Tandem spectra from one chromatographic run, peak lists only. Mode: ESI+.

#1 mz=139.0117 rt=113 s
mass/charge, Rel. Int. %
78.995, 33
79.018, 19
86.002, 4
86.992, 10
88.998, 4
89.952, 3
90.996, 3
95.999, 5
97.007, 100
99.004, 14
104.962, 11
118.017, 11
118.996, 6
119.012, 4
122.970, 17
123.976, 5
125.957, 8
126.988, 7

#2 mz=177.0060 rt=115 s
mass/charge, Rel. Int. %
76.997, 5
77.987, 7
78.992, 5
86.004, 36
86.998, 22
87.996, 9
95.009, 100
96.004, 29
97.003, 8
104.014, 50
105.014, 12
108.993, 8
116.007, 26
117.003, 22
117.999, 14
125.012, 9
126.006, 9
147.005, 12

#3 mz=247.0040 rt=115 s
mass/charge, Rel. Int. %
90.902, 18
97.007, 12
118.001, 5
125.001, 26
126.927, 6
140.997, 7
143.012, 41
143.982, 32
153.893, 38
159.006, 100
168.916, 20
168.993, 31
171.905, 48
171.977, 8
186.929, 77
187.001, 79
189.919, 11
204.934, 11

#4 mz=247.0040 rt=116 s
mass/charge, Rel. Int. %
90.903, 23
97.005, 8
108.913, 17
125.000, 39
125.973, 12
138.999, 5
140.997, 28
143.012, 41
143.983, 61
153.893, 23
159.006, 100
168.917, 46
168.990, 58
171.903, 42
186.928, 57
187.001, 62
189.914, 14
204.933, 9

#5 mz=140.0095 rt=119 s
mass/charge, Rel. Int. %
76.931, 23
77.989, 23
78.946, 11
79.016, 24
80.987, 41
90.987, 48
92.996, 11
97.005, 100
99.001, 72
100.007, 12
106.964, 14
117.014, 29
119.014, 10
120.983, 6
124.964, 41
125.006, 9
125.961, 10
127.951, 15

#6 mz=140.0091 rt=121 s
mass/charge, Rel. Int. %
78.996, 57
80.989, 18
88.993, 17
90.988, 8
92.969, 7
97.006, 100
99.004, 45
104.956, 8
110.010, 10
117.016, 13
118.999, 6
122.968, 6
123.970, 8
124.941, 20
124.963, 45
125.957, 10

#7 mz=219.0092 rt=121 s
mass/charge, Rel. Int. %
72.936, 4
79.018, 4
80.991, 8
88.939, 4
88.964, 4
105.030, 3
105.043, 4
119.932, 4
122.987, 5
134.951, 9
140.998, 16
141.984, 6
143.985, 34
157.007, 3
157.030, 5
158.954, 9
159.007, 100
168.950, 4

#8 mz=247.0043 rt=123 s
mass/charge, Rel. Int. %
90.901, 16
108.915, 5
125.002, 24
126.924, 10
140.996, 18
143.010, 50
143.983, 29
153.894, 35
157.014, 7
159.007, 100
161.003, 5
168.916, 21
168.990, 32
171.904, 67
176.978, 5
186.926, 74
187.003, 44
189.914, 17

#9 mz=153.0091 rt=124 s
mass/charge, Rel. Int. %
78.996, 71
90.977, 12
91.987, 8
97.007, 100
101.013, 16
104.995, 15
106.973, 8
108.989, 25
109.009, 10
110.018, 25
118.017, 14
122.968, 10
123.008, 21
132.013, 7
140.979, 24
141.016, 36
141.982, 16
150.967, 8

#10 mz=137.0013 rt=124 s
mass/charge, Rel. Int. %
74.012, 4
77.983, 15
86.001, 19
86.053, 5
86.991, 58
92.893, 5
95.009, 100
95.999, 77
97.005, 4
101.012, 6
104.013, 28
107.999, 12
113.021, 9
116.006, 33
116.992, 9
117.842, 6
120.962, 8
125.009, 9

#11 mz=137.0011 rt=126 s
mass/charge, Rel. Int. %
74.880, 5
76.998, 9
77.987, 21
80.991, 10
86.002, 63
86.992, 89
87.926, 8
87.998, 11
91.974, 6
95.009, 100
95.998, 84
96.998, 9
104.013, 61
108.011, 7
116.005, 31
118.992, 5
120.003, 6
125.012, 13

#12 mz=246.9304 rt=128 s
mass/charge, Rel. Int. %
90.902, 12
97.008, 4
108.914, 7
125.000, 19
125.975, 4
140.995, 22
141.017, 6
143.012, 24
143.983, 16
153.892, 20
159.006, 100
168.917, 29
168.987, 22
171.904, 63
186.926, 49
187.001, 39
189.917, 12
204.937, 5

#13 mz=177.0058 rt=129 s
mass/charge, Rel. Int. %
76.998, 7
78.992, 6
86.003, 26
86.998, 18
95.009, 100
96.003, 31
97.004, 13
98.000, 6
104.014, 44
105.012, 10
116.006, 28
117.002, 14
117.999, 19
125.010, 13
126.010, 7
146.009, 9
147.004, 11
174.984, 6

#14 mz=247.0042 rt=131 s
mass/charge, Rel. Int. %
87.906, 8
90.902, 27
108.914, 10
125.000, 29
125.973, 12
140.996, 29
143.011, 56
143.984, 41
153.894, 42
159.007, 100
168.917, 28
168.993, 23
171.904, 55
171.982, 7
173.901, 6
186.928, 72
187.003, 59
189.915, 20

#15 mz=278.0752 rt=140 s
mass/charge, Rel. Int. %
79.021, 68
88.935, 19
95.009, 30
104.011, 30
105.068, 24
131.084, 15
134.978, 34
144.086, 20
148.068, 19
152.990, 100
169.060, 16
170.998, 42
174.089, 17
182.060, 15
209.058, 19
227.078, 15
259.104, 17
275.092, 16

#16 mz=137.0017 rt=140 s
mass/charge, Rel. Int. %
69.979, 4
71.001, 4
74.011, 3
77.987, 38
86.003, 30
86.928, 3
86.993, 58
87.929, 11
91.102, 3
95.009, 90
95.998, 100
96.991, 4
97.087, 3
104.014, 47
108.011, 3
116.005, 22
125.010, 22
134.980, 4

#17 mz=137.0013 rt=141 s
mass/charge, Rel. Int. %
69.980, 5
76.999, 6
77.987, 36
80.922, 4
86.003, 14
86.992, 90
87.929, 6
91.980, 4
95.009, 100
95.998, 60
96.999, 10
99.003, 11
100.989, 9
104.013, 49
109.987, 7
116.006, 22
118.985, 5
124.998, 7

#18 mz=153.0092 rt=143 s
mass/charge, Rel. Int. %
78.998, 30
79.021, 19
79.054, 8
88.993, 13
90.948, 9
97.007, 100
101.013, 24
104.997, 34
106.975, 11
108.990, 10
109.008, 10
110.017, 37
118.017, 21
123.009, 44
139.001, 8
140.979, 46
141.017, 38
141.988, 26

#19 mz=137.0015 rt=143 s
mass/charge, Rel. Int. %
74.012, 4
76.997, 5
77.986, 23
86.004, 12
86.032, 6
86.992, 100
88.001, 4
90.000, 4
95.008, 72
95.998, 80
97.006, 17
102.945, 4
104.013, 84
108.009, 4
116.005, 25
120.041, 3
125.012, 16
134.975, 4

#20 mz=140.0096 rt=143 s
mass/charge, Rel. Int. %
78.994, 11
80.992, 30
90.983, 6
92.973, 8
94.976, 13
96.971, 9
97.007, 100
97.994, 11
99.004, 69
99.033, 7
101.993, 21
105.965, 9
106.953, 10
117.018, 12
124.964, 34
124.987, 11
125.953, 6
127.978, 8

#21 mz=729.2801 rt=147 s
mass/charge, Rel. Int. %
171.062, 11
188.070, 10
206.080, 17
228.063, 41
229.065, 3
332.103, 2
348.129, 2
350.116, 4
376.137, 100
377.140, 14
453.127, 4

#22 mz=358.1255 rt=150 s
mass/charge, Rel. Int. %
105.037, 2
117.057, 2
118.064, 11
132.044, 3
132.081, 14
142.064, 5
159.069, 4
160.039, 1
160.076, 13
170.066, 3
171.063, 13
182.096, 1
187.935, 2
188.070, 63
189.069, 3
228.064, 3
281.103, 1
358.127, 100

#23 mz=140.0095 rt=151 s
mass/charge, Rel. Int. %
74.012, 14
80.994, 31
96.969, 14
97.007, 100
99.003, 33
104.954, 9
106.955, 8
108.965, 8
109.977, 8
117.013, 10
118.993, 10
119.014, 49
122.969, 9
123.978, 10
124.964, 14
125.001, 27
125.971, 18
127.953, 7

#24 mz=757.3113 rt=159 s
mass/charge, Rel. Int. %
171.063, 4
188.070, 8
220.097, 7
242.079, 49
243.083, 5
390.154, 100
391.156, 14

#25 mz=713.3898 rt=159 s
mass/charge, Rel. Int. %
79.020, 100
125.100, 16
133.102, 16
159.117, 24
161.136, 16
173.131, 24
175.148, 19
187.146, 29
201.163, 20
203.143, 18
215.145, 17
219.175, 28
341.210, 22
421.313, 34
449.307, 43
467.315, 66
468.322, 27
485.328, 74

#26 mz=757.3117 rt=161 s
mass/charge, Rel. Int. %
69.985, 3
115.038, 4
171.062, 3
188.069, 19
220.097, 8
242.079, 57
243.079, 9
307.082, 3
374.151, 4
383.182, 2
390.101, 5
390.153, 100
390.964, 3
391.160, 15
392.165, 3
443.205, 3
606.246, 4
618.968, 3

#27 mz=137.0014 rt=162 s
mass/charge, Rel. Int. %
76.900, 4
76.998, 5
77.987, 20
83.987, 4
86.003, 27
86.992, 72
87.995, 8
95.009, 100
95.998, 73
97.005, 7
102.954, 6
104.015, 34
107.001, 4
114.044, 3
116.006, 14
118.943, 5
118.992, 4
125.011, 9

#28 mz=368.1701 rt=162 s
mass/charge, Rel. Int. %
87.042, 4
106.063, 14
115.038, 20
115.059, 4
118.066, 6
125.051, 3
132.079, 8
142.066, 16
154.992, 4
159.004, 3
160.075, 20
188.070, 100
188.966, 5
220.064, 4
220.096, 80
221.105, 8
248.973, 3
257.048, 4

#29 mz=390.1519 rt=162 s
mass/charge, Rel. Int. %
79.020, 12
106.023, 12
106.066, 9
115.041, 13
118.065, 11
160.078, 15
170.057, 11
188.068, 20
207.035, 9
211.030, 10
220.102, 22
220.991, 10
241.002, 18
242.077, 100
259.130, 9
311.039, 13
311.098, 18
312.100, 12

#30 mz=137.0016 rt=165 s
mass/charge, Rel. Int. %
74.975, 4
76.998, 12
77.989, 14
86.003, 41
86.992, 78
87.991, 7
95.008, 100
95.999, 82
96.999, 5
99.006, 5
101.040, 3
102.952, 4
104.015, 52
105.012, 6
108.994, 9
116.007, 10
125.012, 5
134.977, 3

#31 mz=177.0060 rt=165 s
mass/charge, Rel. Int. %
76.997, 8
86.003, 31
86.994, 16
87.994, 8
95.009, 100
96.006, 35
97.004, 12
104.014, 61
105.014, 8
106.999, 8
108.995, 11
116.005, 25
117.002, 13
118.001, 12
125.010, 10
126.008, 12
146.007, 5
147.003, 7

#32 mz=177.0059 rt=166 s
mass/charge, Rel. Int. %
76.998, 4
77.986, 6
86.003, 39
86.996, 22
87.997, 4
95.009, 100
96.006, 41
97.004, 11
104.014, 44
105.013, 11
108.995, 6
116.005, 23
117.003, 17
118.000, 6
125.010, 16
126.008, 9
146.006, 6
147.005, 12

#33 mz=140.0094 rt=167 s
mass/charge, Rel. Int. %
73.101, 22
78.995, 47
80.992, 18
81.026, 13
88.992, 44
89.961, 10
92.990, 15
97.008, 71
99.003, 100
108.991, 20
109.979, 12
118.997, 9
120.024, 11
123.977, 12
124.967, 36
125.001, 18
125.972, 35
127.966, 11

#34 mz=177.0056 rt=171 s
mass/charge, Rel. Int. %
76.998, 9
86.002, 15
86.994, 15
91.054, 5
95.009, 100
96.005, 23
97.004, 7
104.014, 43
105.012, 14
107.999, 4
108.993, 5
116.005, 19
117.003, 12
118.998, 5
125.010, 11
126.009, 10
146.008, 5
147.005, 8

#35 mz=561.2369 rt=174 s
mass/charge, Rel. Int. %
85.027, 22
128.985, 15
170.996, 26
189.008, 41
207.016, 14
323.030, 23
365.046, 17
395.086, 18
437.339, 29
451.076, 100
455.354, 96
473.361, 47
483.227, 38
483.726, 29
492.233, 47
492.736, 20
493.088, 29
511.097, 55

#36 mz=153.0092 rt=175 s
mass/charge, Rel. Int. %
74.931, 17
74.976, 8
78.998, 14
79.021, 19
90.946, 8
97.008, 100
99.013, 7
106.972, 10
110.020, 12
111.017, 12
118.011, 17
119.018, 8
122.964, 8
123.011, 10
127.973, 8
140.978, 28
141.013, 13
142.995, 7

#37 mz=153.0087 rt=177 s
mass/charge, Rel. Int. %
74.929, 11
78.997, 69
88.991, 11
91.051, 13
97.007, 100
100.942, 11
100.993, 13
104.988, 25
106.988, 15
109.006, 12
109.118, 15
114.002, 16
117.004, 15
118.018, 27
123.009, 51
124.984, 23
140.976, 25
141.020, 45

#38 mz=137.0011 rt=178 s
mass/charge, Rel. Int. %
74.975, 5
76.997, 6
77.986, 18
78.996, 4
79.020, 5
86.003, 32
86.111, 4
86.992, 49
95.009, 100
95.998, 46
97.003, 6
104.012, 29
106.998, 6
107.988, 6
108.011, 6
116.005, 9
118.949, 5
125.011, 8

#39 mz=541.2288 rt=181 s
mass/charge, Rel. Int. %
97.063, 4
122.061, 11
142.948, 3
144.042, 100
145.045, 11
161.060, 3
162.051, 8
179.090, 3
200.064, 5
221.128, 4
234.824, 4
242.075, 4
258.079, 4
282.110, 12
300.126, 3
301.082, 8
510.145, 9
541.226, 4

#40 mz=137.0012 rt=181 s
mass/charge, Rel. Int. %
77.987, 12
78.058, 3
86.001, 22
86.090, 3
86.992, 66
87.993, 6
95.008, 100
95.963, 4
95.998, 70
97.005, 5
99.009, 9
102.929, 3
102.951, 8
104.013, 33
107.991, 4
111.047, 6
116.004, 21
125.010, 14

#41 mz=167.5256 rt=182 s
mass/charge, Rel. Int. %
79.005, 9
83.986, 9
87.019, 21
88.007, 8
90.899, 10
92.993, 29
100.002, 86
101.997, 100
102.970, 33
103.000, 12
104.014, 10
108.017, 52
109.005, 40
111.002, 33
120.043, 13
120.982, 22
138.018, 38
138.993, 17

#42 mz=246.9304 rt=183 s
mass/charge, Rel. Int. %
78.996, 6
90.902, 22
108.911, 10
125.000, 20
125.974, 9
126.999, 5
140.995, 22
143.010, 32
143.984, 35
153.894, 41
159.006, 100
168.917, 48
168.993, 22
171.905, 43
185.010, 5
186.926, 82
187.000, 45
189.916, 18

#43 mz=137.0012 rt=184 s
mass/charge, Rel. Int. %
76.996, 9
77.988, 20
86.003, 46
86.993, 80
87.996, 9
95.009, 100
95.973, 6
95.999, 92
96.998, 5
99.013, 4
102.001, 4
102.953, 5
104.013, 47
104.991, 4
108.010, 6
116.005, 24
120.966, 10
125.011, 7

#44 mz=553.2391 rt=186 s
mass/charge, Rel. Int. %
95.085, 9
149.134, 11
170.998, 10
189.008, 34
191.177, 10
207.017, 20
219.175, 47
249.030, 11
323.032, 18
395.084, 10
421.344, 30
439.355, 22
451.077, 100
452.083, 16
475.231, 13
484.232, 10
511.096, 68
512.104, 15

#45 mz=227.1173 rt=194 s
mass/charge, Rel. Int. %
79.055, 5
90.064, 3
94.050, 4
94.067, 15
105.060, 4
106.064, 100
107.065, 4
122.062, 6
124.933, 2
151.941, 2
156.025, 3
157.017, 5
165.005, 5

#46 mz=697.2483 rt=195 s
mass/charge, Rel. Int. %
79.020, 100
83.048, 49
263.107, 13
281.118, 14
293.120, 16
295.134, 15
298.276, 25
323.126, 23
341.150, 16
353.142, 14
395.153, 26
396.161, 12
399.146, 50
423.146, 19
441.159, 22
483.168, 62
501.176, 54
601.237, 15

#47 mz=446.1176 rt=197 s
mass/charge, Rel. Int. %
79.020, 39
107.083, 30
135.115, 25
137.061, 21
143.081, 20
157.016, 56
175.031, 100
193.038, 90
198.020, 20
211.044, 19
217.023, 32
235.029, 32
237.081, 24
253.040, 61
253.116, 19
269.119, 20
295.035, 64
411.331, 49

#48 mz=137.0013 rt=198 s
mass/charge, Rel. Int. %
69.985, 2
77.986, 35
78.993, 2
79.022, 2
79.968, 3
86.004, 22
86.993, 29
95.009, 100
95.999, 60
97.000, 5
99.009, 3
104.013, 44
105.004, 2
108.008, 5
109.988, 5
116.005, 20
118.002, 2
125.011, 12

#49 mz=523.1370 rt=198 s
mass/charge, Rel. Int. %
79.021, 2
165.054, 10
226.062, 9
258.050, 2
329.045, 2
341.093, 2
357.073, 5
363.115, 5
437.117, 2
447.100, 2
448.095, 3
461.060, 2
463.124, 3
465.092, 9
479.113, 5
480.120, 4
495.148, 8
523.140, 100

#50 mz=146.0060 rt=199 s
mass/charge, Rel. Int. %
70.957, 10
72.934, 13
77.000, 19
86.007, 19
86.993, 37
90.950, 16
92.111, 7
95.008, 100
95.998, 19
96.994, 7
98.962, 11
100.941, 19
104.014, 36
108.955, 7
115.974, 9
120.920, 6
125.009, 7
134.921, 28

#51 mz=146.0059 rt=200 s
mass/charge, Rel. Int. %
70.956, 42
72.934, 27
76.999, 17
77.985, 35
85.999, 28
86.993, 37
90.946, 33
94.969, 34
94.989, 15
95.011, 100
96.000, 51
104.017, 73
106.974, 20
116.006, 19
116.976, 14
134.918, 87
135.921, 42
136.916, 13

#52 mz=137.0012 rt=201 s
mass/charge, Rel. Int. %
76.989, 7
77.988, 18
78.991, 9
79.021, 7
86.003, 52
86.992, 65
95.008, 84
95.998, 97
97.003, 13
102.950, 4
104.014, 100
105.001, 4
107.990, 7
109.987, 9
116.004, 19
116.997, 8
125.011, 4
133.958, 4

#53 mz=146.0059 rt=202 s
mass/charge, Rel. Int. %
70.959, 24
77.990, 12
85.999, 23
86.992, 51
88.967, 53
90.948, 15
95.009, 86
95.998, 100
97.004, 35
104.015, 77
105.005, 12
116.913, 19
117.909, 25
117.961, 12
118.062, 14
125.003, 17
134.920, 39
135.922, 27

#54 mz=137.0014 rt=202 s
mass/charge, Rel. Int. %
77.986, 17
78.992, 5
79.023, 6
86.002, 23
86.992, 83
87.993, 4
95.007, 100
95.998, 80
99.005, 4
100.991, 5
102.955, 5
104.015, 49
105.003, 6
107.989, 4
116.006, 32
116.062, 5
117.000, 7
125.010, 22

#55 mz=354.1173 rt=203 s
mass/charge, Rel. Int. %
93.069, 35
105.044, 38
107.085, 18
116.005, 33
125.012, 28
133.066, 30
134.977, 19
145.100, 21
149.062, 20
152.988, 23
161.062, 22
165.995, 20
179.069, 35
201.037, 23
217.041, 30
219.020, 25
321.063, 35
339.078, 100

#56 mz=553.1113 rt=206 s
mass/charge, Rel. Int. %
171.081, 2
183.046, 7
198.067, 35
199.073, 5
226.063, 9
227.069, 3
239.034, 42
240.040, 4
253.046, 9
254.057, 100
255.060, 21
256.069, 3
267.033, 11
271.062, 6
285.037, 3
297.080, 3
299.051, 7
525.151, 3

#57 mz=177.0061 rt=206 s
mass/charge, Rel. Int. %
76.997, 6
77.995, 5
86.003, 32
86.994, 18
87.998, 6
95.009, 100
96.007, 36
97.006, 10
98.001, 5
99.991, 4
104.014, 63
105.013, 10
116.004, 15
117.004, 14
118.000, 6
125.010, 11
126.011, 6
147.004, 7

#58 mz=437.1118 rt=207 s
mass/charge, Rel. Int. %
79.020, 10
139.007, 10
157.017, 30
175.028, 48
193.038, 100
211.108, 7
217.016, 19
235.031, 70
239.142, 8
253.042, 47
281.116, 12
295.036, 18
311.128, 10
323.131, 7
359.106, 7
368.106, 6
397.124, 6
399.143, 6

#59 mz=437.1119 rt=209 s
mass/charge, Rel. Int. %
79.021, 10
139.007, 7
157.015, 27
157.102, 8
175.029, 74
193.038, 100
194.041, 10
211.071, 8
217.021, 12
235.031, 61
249.085, 8
251.109, 7
253.041, 57
263.104, 9
295.033, 17
311.092, 6
311.128, 14
368.103, 16

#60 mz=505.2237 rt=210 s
mass/charge, Rel. Int. %
79.021, 29
113.058, 8
119.085, 14
133.101, 49
147.116, 10
157.101, 9
183.113, 8
185.133, 11
211.147, 7
213.129, 9
227.141, 8
311.164, 14
329.174, 49
330.179, 14
409.202, 18
410.206, 13
427.214, 100
428.222, 19

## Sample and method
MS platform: Maxis II HD Bruker q-TOF
Study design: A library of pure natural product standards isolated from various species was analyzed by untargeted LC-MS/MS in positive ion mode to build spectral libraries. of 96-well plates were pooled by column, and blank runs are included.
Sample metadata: run type: standard
Dataset: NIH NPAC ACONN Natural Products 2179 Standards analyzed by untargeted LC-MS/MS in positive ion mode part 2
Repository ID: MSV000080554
